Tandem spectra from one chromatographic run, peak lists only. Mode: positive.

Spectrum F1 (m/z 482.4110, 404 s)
465.3790; 999
283.1768; 647
133.0860; 324
482.4063; 289
177.1127; 254
466.3862; 254
221.1361; 111
284.1815; 111
395.2119; 97
183.2085; 81
271.2639; 72
467.3894; 67
316.2995; 65
143.1028; 62
264.1003; 62
191.1043; 60
357.2271; 60
384.2295; 60
441.3058; 60
217.1984; 58
117.0913; 55
116.0802; 53
147.0780; 53
271.2071; 53
315.2915; 53
319.1843; 53
324.1692; 53
408.3171; 53

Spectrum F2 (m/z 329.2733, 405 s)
219.2111; 999
237.2215; 763
311.2582; 334
135.1165; 248
137.1337; 205
312.2601; 161
255.2324; 158
149.0591; 149
149.1354; 130
220.2155; 125
238.2229; 123
121.1015; 118
163.1464; 105
123.1180; 96
329.2735; 83
111.0802; 82
167.1446; 82
95.0862; 78
313.2672; 78
286.2855; 74
97.1013; 67
110.1079; 65
122.1027; 65
125.0957; 63
313.3049; 56
115.1128; 53
118.0837; 51
138.1391; 51

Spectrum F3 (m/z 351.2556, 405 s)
351.2504; 999
151.0948; 169
93.0738; 63
209.1134; 54
131.0848; 50
348.2510; 50
295.2353; 48
119.0876; 45
303.1807; 43
335.2082; 43
152.0987; 41
293.1834; 41
307.0444; 41
175.1197; 39
183.0988; 39
203.1790; 39
301.1540; 39
348.7397; 39
116.0524; 37
141.1664; 37
173.1311; 37
349.1941; 37
313.2908; 35
333.3080; 30

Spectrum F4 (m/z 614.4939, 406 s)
614.4872; 999
597.4572; 280
598.4597; 218
133.0842; 128
221.1346; 99
337.1015; 96
415.2538; 88
348.2473; 75
283.1925; 67
125.0554; 64
125.9976; 61
184.2223; 61
285.2572; 59
161.1048; 56
221.1734; 56
271.2577; 56
343.2125; 56
365.1355; 56
465.2747; 56
275.1901; 53
309.1988; 53
311.2075; 53
450.2850; 53
465.3906; 53
567.3690; 53
123.1153; 51
177.1117; 51
265.1678; 51

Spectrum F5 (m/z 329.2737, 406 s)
219.2110; 999
237.2216; 926
311.2575; 592
135.1174; 423
121.1010; 285
149.1326; 248
238.2233; 234
137.1329; 205
149.0610; 205
163.1485; 191
312.2589; 172
107.0826; 167
220.2159; 164
123.1177; 159
151.1495; 102
105.0323; 100
109.1017; 100
125.1310; 97
150.1378; 86
255.2342; 83
208.1428; 75
167.1496; 70
153.1285; 65
177.1739; 65
308.8865; 65
97.0654; 62
122.1049; 62
143.0720; 62

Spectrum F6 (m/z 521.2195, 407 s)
521.2150; 999
433.2408; 69
345.2449; 67
222.1384; 64
264.1974; 64
357.7198; 64
105.0342; 61
161.1323; 61
111.0801; 59
245.2293; 59
509.3494; 59
235.2121; 56
297.1850; 56
196.0307; 53
302.2487; 53
315.1869; 53
355.2948; 53
435.2792; 53
105.0723; 51
149.1347; 51
170.0087; 51
190.8297; 51
203.0515; 51
207.0325; 51
211.1307; 51
316.1901; 51
491.2202; 51
321.1163; 35

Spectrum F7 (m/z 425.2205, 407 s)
425.2159; 999
365.1955; 131
177.1179; 66
281.1452; 48
133.0871; 45
135.1215; 43
294.1281; 43
109.1004; 41
131.0870; 41
295.1299; 41
377.4513; 41
110.0724; 40
166.0118; 40
377.3470; 40
134.0885; 38
193.1602; 38
197.0172; 38
221.1496; 38
348.2805; 38
386.1740; 38
407.3399; 38
139.0062; 36
158.0157; 36
188.1272; 36
272.2625; 36
304.2003; 36
318.6943; 36
327.1974; 36

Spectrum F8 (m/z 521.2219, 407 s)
521.2147; 999
105.0325; 93
241.2293; 77
210.1121; 74
345.9470; 69
267.2274; 66
173.1310; 63
196.0306; 60
206.0227; 60
273.8854; 60
347.2647; 60
510.3368; 60
517.7969; 60
147.0781; 58
233.1158; 58
315.1940; 58
465.3732; 58
483.2680; 58
519.3849; 58
240.9793; 55
256.2438; 55
321.1907; 55
415.1793; 55
341.8104; 52
443.3297; 52
471.1769; 52
474.1810; 52
209.1475; 49

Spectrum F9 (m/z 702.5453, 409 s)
702.5356; 999
685.5145; 216
686.5081; 89
271.2652; 76
503.3021; 67
267.1754; 53
377.2658; 53
597.2211; 53
291.0346; 51
700.4495; 51
245.1295; 49
315.2917; 49
582.0815; 49
365.1352; 47
419.3419; 47
450.7699; 47
310.2820; 45
328.6951; 45
415.4790; 45
464.1472; 45
491.4005; 45
543.5896; 45
661.7054; 45
665.4595; 45
311.2458; 42
399.2484; 42
638.0175; 42
504.3199; 40

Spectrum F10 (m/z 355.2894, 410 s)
353.1740; 999
245.2240; 528
142.9380; 402
331.2972; 402
305.2147; 298
311.1725; 298
147.0999; 287
255.2139; 287
336.2646; 287
147.1216; 276
151.1494; 264
275.1571; 264
119.0833; 253
248.1239; 253
263.2328; 253
295.2831; 241
97.1042; 230
201.0140; 230
313.2947; 230
322.2572; 230
334.8625; 230
337.2757; 230
167.1795; 218
213.1694; 218
297.2303; 218
333.2890; 218
332.3008; 161

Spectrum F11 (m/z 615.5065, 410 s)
597.4599; 999
415.2541; 859
133.0842; 541
598.4612; 485
283.1684; 355
117.0914; 327
217.8890; 271
365.1279; 252
131.0688; 243
371.2257; 243
273.2871; 233
417.2617; 233
227.2343; 215
271.1844; 215
327.2084; 205
399.2051; 205
221.1439; 196
271.2859; 196
289.2096; 196
613.4034; 196
89.0595; 187
162.0145; 187
183.2077; 187
205.1448; 187
266.1592; 187
309.1983; 187
517.4309; 187
612.4226; 187

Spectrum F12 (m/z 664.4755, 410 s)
664.4772; 999
332.1648; 184
177.1170; 164
261.1236; 158
105.0703; 151
189.0296; 138
325.1868; 138
339.2528; 138
353.1929; 138
590.2457; 131
644.6036; 131
315.8261; 125
354.1640; 125
365.1442; 125
385.1850; 125
466.7083; 125
629.4496; 125
496.2424; 112
661.4750; 105

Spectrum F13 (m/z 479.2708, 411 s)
399.3088; 999
400.3125; 382
465.3785; 368
283.1743; 360
177.1167; 160
223.2060; 114
133.0849; 108
205.1875; 89
477.3367; 84
466.3932; 79
479.2699; 76
188.1041; 68
221.1421; 68
415.0783; 68
279.1355; 65
362.7233; 65
235.1207; 62
289.2062; 62
127.1495; 60
397.3126; 60
415.1487; 60
232.0760; 57
379.3344; 57
151.0981; 54
206.1227; 54
399.3720; 54
167.0073; 51
284.1735; 51

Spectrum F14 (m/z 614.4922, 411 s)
597.4577; 999
415.2533; 607
598.4587; 513
133.0880; 371
534.3343; 351
177.1127; 304
294.1333; 284
535.3337; 270
315.2983; 236
141.1192; 230
416.2599; 196
324.2088; 175
162.0145; 169
173.0212; 169
127.1428; 162
197.0816; 155
249.1333; 142
497.9630; 142
611.4610; 142
112.0819; 135
227.1893; 135
297.0555; 135
421.2987; 135
129.9695; 128
137.9885; 128
223.1589; 128
224.0299; 128
266.1594; 128

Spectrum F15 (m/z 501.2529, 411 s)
501.2458; 999
142.9414; 141
499.3745; 109
397.2848; 82
397.3126; 69
135.0823; 61
293.2028; 61
397.1699; 61
423.1698; 61
498.8241; 61
126.9747; 58
287.2755; 58
446.3197; 56
123.0779; 53
339.2571; 53
195.0660; 50
221.1380; 50
359.1841; 50
377.1735; 50
415.1858; 50
454.3018; 50
422.3941; 45
395.1735; 42
177.0909; 40
499.2899; 40

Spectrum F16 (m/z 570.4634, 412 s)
570.4554; 999
553.4290; 704
371.2261; 432
133.0854; 197
177.1113; 187
554.4330; 177
315.2839; 157
265.1723; 141
271.2640; 111
227.2371; 108
372.2305; 102
288.1520; 88
509.4028; 88
309.1833; 85
159.9786; 82
328.2086; 82
285.1764; 79
465.3859; 79
253.1723; 75
529.4933; 75
163.0713; 72
214.1398; 69
453.3399; 69
178.1210; 65
293.1855; 65
311.1897; 65
317.2867; 65
535.3240; 65

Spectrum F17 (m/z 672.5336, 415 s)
672.5251; 999
173.1546; 450
231.1952; 249
289.2371; 137
655.5140; 128
656.5071; 124
435.3273; 109
174.1580; 105
175.1319; 105
347.7685; 96
232.1977; 89
347.2770; 89
251.1801; 80
668.7611; 80
207.7842; 77
255.2311; 77
335.1787; 77
465.3172; 73
609.4096; 73
205.9113; 70
249.2071; 70
290.2388; 70
325.0968; 70
585.1842; 70
641.0541; 70
665.9568; 70
123.1152; 67
221.1377; 67

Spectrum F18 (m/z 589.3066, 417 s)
589.2982; 999
569.3757; 182
546.3660; 171
551.3627; 164
337.1033; 131
282.1248; 129
303.1801; 102
528.3610; 102
380.7995; 84
513.3797; 82
113.9756; 80
266.2079; 77
547.3817; 77
142.9378; 75
380.3056; 71
470.3424; 71
510.4372; 71
510.3506; 69
229.2117; 64
298.6714; 64
267.1641; 62
279.1054; 60
485.3524; 60
201.1239; 58
586.4356; 58
141.1144; 55
281.2411; 55
283.1221; 55

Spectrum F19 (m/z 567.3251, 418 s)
487.3597; 999
488.3612; 290
553.4369; 217
546.3644; 81
443.3390; 65
444.3223; 52
554.4254; 50
282.1183; 48
133.0891; 46
210.1179; 46
232.1273; 46
267.2339; 46
271.2596; 46
312.2007; 46
485.1492; 46
509.4045; 44
177.1144; 42
205.1418; 42
214.9815; 42
320.1867; 42
201.0590; 40
315.2785; 40
159.0747; 38
188.1040; 38
267.0974; 38
282.2530; 38
297.1444; 38
511.8289; 38

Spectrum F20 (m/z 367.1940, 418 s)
365.1357; 999
365.2678; 154
303.1471; 145
339.1703; 102
285.1364; 100
341.1598; 100
287.1373; 93
344.1777; 84
365.2061; 84
116.9695; 70
170.9769; 70
151.1004; 59
173.0144; 59
185.0110; 57
340.1803; 57
175.9994; 54
203.1817; 54
288.1218; 52
321.1604; 52
141.9588; 50
248.1519; 50
129.9944; 48
158.9863; 48
257.0464; 48
283.1689; 48
319.1559; 48
322.1611; 48
323.1749; 48

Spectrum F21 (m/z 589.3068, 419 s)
589.2980; 999
546.3590; 145
380.8086; 102
282.1254; 88
551.3586; 75
567.3898; 63
469.3533; 59
528.3409; 55
570.3848; 53
569.3717; 41
371.2966; 38
142.9389; 36
239.0869; 36
510.4338; 35
549.3438; 35
529.3446; 34
107.9696; 33
543.4186; 32
568.3760; 32
583.3871; 32
125.9753; 30
465.3900; 30
141.9716; 29
113.9566; 28
184.0119; 28
422.2286; 28
476.8866; 28
509.3403; 28

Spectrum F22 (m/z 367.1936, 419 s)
365.1381; 999
365.2640; 201
285.1309; 80
116.9494; 68
305.1341; 68
301.1299; 65
229.1956; 63
349.6847; 60
350.3765; 60
135.0431; 58
321.1557; 58
319.1581; 55
142.9888; 53
170.0088; 53
238.1300; 53
198.0317; 50
225.2636; 50
187.0150; 48
303.1447; 48
341.1583; 48
324.3272; 45
344.1752; 38
339.1709; 33

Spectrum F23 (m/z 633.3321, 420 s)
630.2368; 999
630.2859; 474
247.0947; 346
313.2065; 346
630.4146; 346
623.9053; 320
142.9375; 308
175.1355; 308
412.1550; 308
549.3672; 308
193.0443; 295
513.3765; 295
631.7463; 295
359.2595; 282
411.8443; 282
222.0703; 269
398.2960; 269
467.3270; 269
554.4020; 269
99.0752; 256
112.0861; 256
141.1112; 256
239.1435; 256
243.1728; 256
306.8494; 256
329.3157; 256
333.2419; 256
377.0423; 256

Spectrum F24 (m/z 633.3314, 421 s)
633.3234; 999
513.3811; 163
631.2350; 142
221.1375; 107
320.1440; 107
199.0943; 83
296.0555; 80
311.1933; 80
127.1539; 77
210.1178; 77
370.2131; 77
554.3079; 77
622.9364; 74
554.4470; 71
577.1038; 71
283.7312; 68
437.3304; 68
527.2999; 68
536.3043; 68
267.1573; 65
287.1439; 65
341.7809; 62
551.4283; 62
237.0695; 59
353.2663; 59
421.3474; 59
513.1206; 59
625.4146; 59

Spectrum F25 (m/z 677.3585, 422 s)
677.3497; 999
337.1051; 413
365.1377; 306
557.3983; 221
558.4023; 221
239.0832; 140
675.4656; 133
366.1367; 122
404.1378; 103
133.0840; 100
271.2628; 100
166.1271; 96
215.1419; 92
321.2086; 92
159.9988; 88
109.0610; 85
599.5004; 85
626.9528; 85
177.0111; 81
177.1222; 81
265.1353; 81
287.0901; 81
423.6851; 81
507.8247; 81
591.7243; 81
675.4155; 81
309.1310; 77
371.1739; 77

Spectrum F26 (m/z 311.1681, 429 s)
311.1640; 999
135.0447; 396
161.0969; 340
118.0787; 296
294.1806; 122
293.1743; 100
161.0618; 96
211.0354; 96
307.1209; 85
203.1024; 81
149.0570; 78
193.1630; 78
255.1027; 78
309.1324; 78
91.0594; 74
146.0696; 74
195.0632; 74
105.0680; 63
295.2166; 55

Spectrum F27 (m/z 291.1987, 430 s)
161.0591; 999
179.0710; 553
133.0649; 318
162.0639; 129
103.0561; 106
105.0662; 88
180.0720; 72
134.0720; 56
90.0461; 54
118.0441; 52
235.0290; 50
285.0455; 50
97.9917; 47
115.0522; 47
233.9391; 47
189.1306; 45
289.1418; 45
181.0812; 43

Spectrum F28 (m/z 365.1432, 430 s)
109.0651; 999
109.0983; 959
363.1548; 880
363.2579; 760

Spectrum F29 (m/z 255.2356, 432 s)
219.2108; 999
237.2212; 851
135.1167; 777
149.1322; 720
107.0854; 441
125.0966; 411
153.1272; 397
121.1007; 385
109.1011; 350
139.1128; 348
163.1475; 320
220.2135; 309
137.1334; 275
111.1175; 254
167.1423; 242
181.1592; 236
123.1184; 226
111.0795; 199
171.1356; 193
177.1655; 179
157.1210; 177
97.1018; 173
238.2260; 149
255.2340; 146
199.1663; 134
157.1572; 124
115.0764; 122
125.1333; 120

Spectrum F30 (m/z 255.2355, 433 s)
219.2103; 999
135.1171; 510
149.1327; 409
163.1487; 399
153.1274; 336
109.1008; 331
167.1419; 322
237.2211; 307
139.1118; 280
121.1011; 256
123.1147; 251
125.0957; 242
220.2129; 237
97.0993; 201
111.0816; 177
137.1302; 172
97.0651; 169
181.1601; 167
195.1752; 162
107.0861; 152
125.1304; 128
157.1202; 128
93.0718; 116
177.1639; 111
111.1158; 109
143.1077; 109
115.0748; 104
179.1855; 97

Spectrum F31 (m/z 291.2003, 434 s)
161.0593; 999
179.0684; 587
133.0628; 253
162.0627; 211
180.0744; 138
118.0434; 90
107.0460; 58
233.2250; 55
246.1390; 55
201.1097; 53
262.9222; 53
278.0931; 53
106.0732; 50
166.1603; 50
178.0573; 50
90.0453; 48
104.0598; 48
149.9612; 48
257.1324; 48
267.1298; 48

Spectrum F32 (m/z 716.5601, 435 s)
716.5512; 999
699.5228; 229
700.5360; 122
131.0710; 113
285.2829; 69
133.0850; 68
378.2241; 53
503.3061; 51
600.7147; 51
665.4287; 51
701.5361; 49
115.1033; 47
422.2334; 47
177.1046; 45
95.0463; 43
175.1143; 43
325.2116; 43
97.0982; 41
178.1195; 41
329.2973; 41
567.4395; 41
713.4161; 41
408.1042; 39
117.0913; 38
273.1949; 38
309.1938; 38
500.3657; 38
511.2622; 38

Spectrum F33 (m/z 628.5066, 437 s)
628.4995; 999
611.4709; 383
612.4747; 246
415.2552; 102
177.1132; 91
241.2478; 91
133.0860; 78
286.2787; 74
371.2308; 65
285.2768; 60
327.1942; 60
471.2309; 58
232.1363; 54
310.1959; 52
194.1035; 50
287.1848; 50
521.9581; 50
155.0928; 48
199.1241; 48
264.1713; 48
516.7794; 48
613.4794; 48
168.1060; 47
277.1822; 47
363.9204; 47
142.1696; 45
235.8008; 45
258.1920; 45

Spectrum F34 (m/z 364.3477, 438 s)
151.0974; 999
232.0722; 714
250.0823; 685
347.2884; 614
203.0716; 557
299.1903; 442
317.2012; 414
319.1890; 400
194.1589; 385
105.0396; 342
178.0733; 342
253.1945; 342
253.2546; 342
183.0798; 328
349.1863; 328
322.2283; 314
157.0774; 300
130.0669; 271
149.1346; 271
315.1937; 271
233.0845; 257
177.0672; 228
281.1794; 228
319.2855; 214

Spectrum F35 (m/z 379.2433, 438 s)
250.0868; 999
232.0759; 196
251.0910; 100
204.0809; 80
177.0702; 55
353.1839; 48
203.0748; 45
233.0809; 45
299.1487; 34
317.1600; 34
205.0793; 29
335.1766; 28
317.2018; 25
252.0923; 24
206.0912; 23
105.0333; 20
119.0724; 20
334.1790; 20

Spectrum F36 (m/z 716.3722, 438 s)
177.0914; 999
377.1958; 369
716.3701; 360
105.0307; 163
577.3032; 157
379.2109; 123
378.2009; 120
714.4306; 98
420.0060; 95
329.9472; 89
472.2435; 83
380.7921; 80
265.1728; 77
190.1245; 74
335.1898; 74
489.2040; 74
133.0761; 71
191.1044; 71
261.1042; 71
291.1128; 71
379.7260; 71
127.1046; 68
289.1554; 68
344.9456; 68
349.8928; 68
223.1291; 65
254.1382; 65
317.2019; 65

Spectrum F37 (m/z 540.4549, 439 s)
523.4186; 999
524.4227; 409
327.2003; 228
177.1113; 170
459.3583; 143
283.2650; 106
285.2792; 106
457.4258; 99
534.8506; 99
538.3415; 99
457.3404; 92
147.0781; 89
221.1386; 82
235.1358; 82
498.9749; 82
119.0898; 78
241.2510; 78
399.2606; 78
436.3804; 78
538.1893; 75
406.1748; 72
111.1178; 68
133.0908; 68
222.1369; 68
299.1905; 68
395.2386; 68
480.4837; 68
525.4335; 68

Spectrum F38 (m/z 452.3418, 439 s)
369.3001; 999
370.2980; 679
339.2228; 471
428.1081; 471
105.0377; 452
318.1409; 452
153.0201; 434
299.1901; 415
215.1711; 396
333.1183; 396
411.1222; 396
135.1216; 377
143.1052; 377
151.0980; 377
239.1530; 377
265.1191; 377
301.1953; 377
397.2928; 377
414.2806; 377
184.0496; 358
435.3638; 358
385.2050; 339
384.1846; 320
367.1859; 302
449.2820; 245

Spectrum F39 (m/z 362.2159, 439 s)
163.0758; 999
232.0763; 592
250.0861; 492
164.0780; 461
105.0327; 430
203.0757; 277
204.0822; 277
323.2571; 230
251.0846; 192
321.2336; 184
299.1940; 177
151.0959; 169
193.1243; 169
285.0792; 169
338.2117; 161
360.2548; 161
109.1025; 154
176.0575; 154
196.8945; 154
205.0834; 154
319.1631; 154
339.2153; 154
178.0734; 146
203.8937; 146
322.2606; 146
347.2758; 146
233.0841; 138
337.2013; 123

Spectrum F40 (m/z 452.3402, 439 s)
452.3335; 999
239.1490; 182
233.1949; 79
427.1667; 64
143.1076; 61
413.1928; 59
240.0513; 54
429.1248; 54
243.1725; 51
265.2066; 51
370.2936; 51
393.2018; 51
411.0860; 51
413.2656; 51
345.1932; 49
369.2964; 49
449.2435; 49
355.2130; 44
435.3678; 44
407.3400; 33

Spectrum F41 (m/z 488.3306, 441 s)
391.3416; 999
392.3488; 265
285.2798; 130
408.3672; 112
143.1053; 101
443.2212; 89
99.0435; 86
449.2437; 86
133.0963; 82
455.2940; 78
195.1133; 75
295.2285; 75
187.1428; 71
393.3492; 63
486.8006; 63
413.3186; 52

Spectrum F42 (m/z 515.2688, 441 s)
515.2625; 999
513.3548; 210
436.3968; 163
177.0929; 122
283.2639; 87
391.3374; 85
413.2249; 68
376.4482; 62
379.2840; 58
249.1398; 50
392.1856; 50
124.9021; 47
144.9426; 47
178.0919; 47
497.4666; 47
509.8210; 47
159.0749; 45
186.9906; 45
245.1407; 45
273.1920; 45
165.0885; 43
224.1759; 43
429.3023; 43
457.1584; 43
372.2668; 41
376.7722; 41
377.1930; 41
454.3105; 41

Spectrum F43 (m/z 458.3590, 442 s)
458.3546; 999
209.1135; 252
299.2493; 234
184.1253; 226
203.1111; 209
423.3200; 182
334.1464; 174
229.1957; 165
338.3388; 165
412.2077; 165
423.0842; 165
187.0966; 139

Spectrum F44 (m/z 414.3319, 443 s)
414.3304; 999
295.2609; 382
393.2334; 236
261.1878; 227
183.1096; 209
195.0549; 209
109.0984; 200
115.0373; 200
131.0552; 200
319.1880; 182
168.8959; 173
323.8617; 173
412.2518; 173

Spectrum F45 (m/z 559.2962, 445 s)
142.9392; 999
557.3833; 779
455.3457; 658
450.7830; 609
235.1390; 585
307.9125; 560
528.0082; 560
210.1209; 511
281.2921; 511
101.0960; 487
123.9506; 487
239.0885; 487
347.2612; 487
430.7574; 487
481.4346; 487
483.1373; 487
144.9305; 463
189.1526; 463
284.1871; 463
309.2773; 463
337.6990; 463
325.2015; 317

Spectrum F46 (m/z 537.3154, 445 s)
457.3482; 999
458.3463; 394
199.1411; 103
257.2092; 84
379.2421; 84
500.8199; 84
211.1308; 77
279.1288; 77
308.2021; 77
313.2733; 77
457.4643; 77
133.0897; 73
215.1420; 73
233.2253; 73
297.2851; 73
337.0818; 73
399.1774; 73
437.3694; 65
535.2952; 61
535.3370; 54
435.3652; 50

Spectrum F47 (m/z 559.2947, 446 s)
559.2869; 999
142.9361; 225
455.3272; 177
392.2838; 128
480.4269; 108
239.0943; 83
151.0517; 80
310.2788; 80
555.4089; 80
233.1706; 76
477.3209; 76
155.0682; 69
199.9781; 69
265.0999; 69
307.0932; 69
117.0892; 66
224.0686; 66
308.2545; 66
343.2162; 66
347.2556; 66
481.4418; 66
557.2844; 66
365.1947; 62
456.3399; 55
363.0634; 52
439.3429; 45

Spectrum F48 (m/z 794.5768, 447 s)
794.5667; 999
283.2631; 143
790.6107; 134
284.2622; 109
361.2330; 109
229.2136; 104
337.1183; 104
368.2993; 104
485.3359; 104
564.3753; 99
151.0052; 94
451.2854; 94
553.2651; 94
707.4182; 94
791.7103; 94
792.4937; 94
792.7287; 94
791.6146; 84
560.2949; 79
779.1602; 74
173.1520; 69

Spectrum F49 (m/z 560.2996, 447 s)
142.9390; 999
480.4186; 479
455.3442; 437
481.4134; 406
195.0625; 364
347.2560; 364
435.3764; 343
479.3472; 302
241.1122; 291
439.3337; 281
480.3383; 281
151.0345; 270
163.9129; 239
200.1412; 239
401.7993; 239
194.1618; 229
196.2507; 229
267.1659; 229
327.7481; 229
391.3058; 229
541.7052; 229
107.0070; 218
179.1735; 218
243.1296; 218
348.2623; 218
142.0726; 208
144.9371; 208
177.0509; 208

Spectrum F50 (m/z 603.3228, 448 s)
239.0882; 999
483.3708; 806
499.3553; 753
325.2086; 736
334.1576; 701
601.4951; 631
484.3653; 596
525.4551; 578
523.3586; 526
500.3705; 508
265.1050; 473
320.2047; 473
314.2805; 438
146.9938; 420
200.1271; 420
250.1228; 420
593.3604; 420
151.0332; 403
193.0415; 403
206.0428; 403
297.1891; 403
347.2541; 403
141.1239; 385
480.4227; 385
139.9949; 368
144.9377; 368
183.1391; 368
288.1355; 368

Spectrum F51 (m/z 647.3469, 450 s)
647.3417; 999
527.3933; 95
142.9383; 55
239.0865; 53
528.3937; 52
337.1023; 50
301.0344; 47
91.0556; 42
336.9395; 39
117.0936; 37
303.2278; 37
286.1243; 33
600.3743; 33
189.1171; 32
287.1465; 30
577.3098; 30
329.1895; 29
413.2496; 29
643.4584; 29
107.0091; 27
128.9652; 27
143.1053; 27
338.1047; 27
345.2192; 27
367.2967; 27
524.8289; 27
568.4769; 27
645.2955; 27

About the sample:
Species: Homo sapiens
Instrument: maXis
Study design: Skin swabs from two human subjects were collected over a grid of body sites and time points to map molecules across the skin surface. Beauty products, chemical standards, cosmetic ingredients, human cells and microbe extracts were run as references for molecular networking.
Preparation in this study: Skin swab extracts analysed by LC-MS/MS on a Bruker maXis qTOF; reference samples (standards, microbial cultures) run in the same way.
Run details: material: skin swab
Project: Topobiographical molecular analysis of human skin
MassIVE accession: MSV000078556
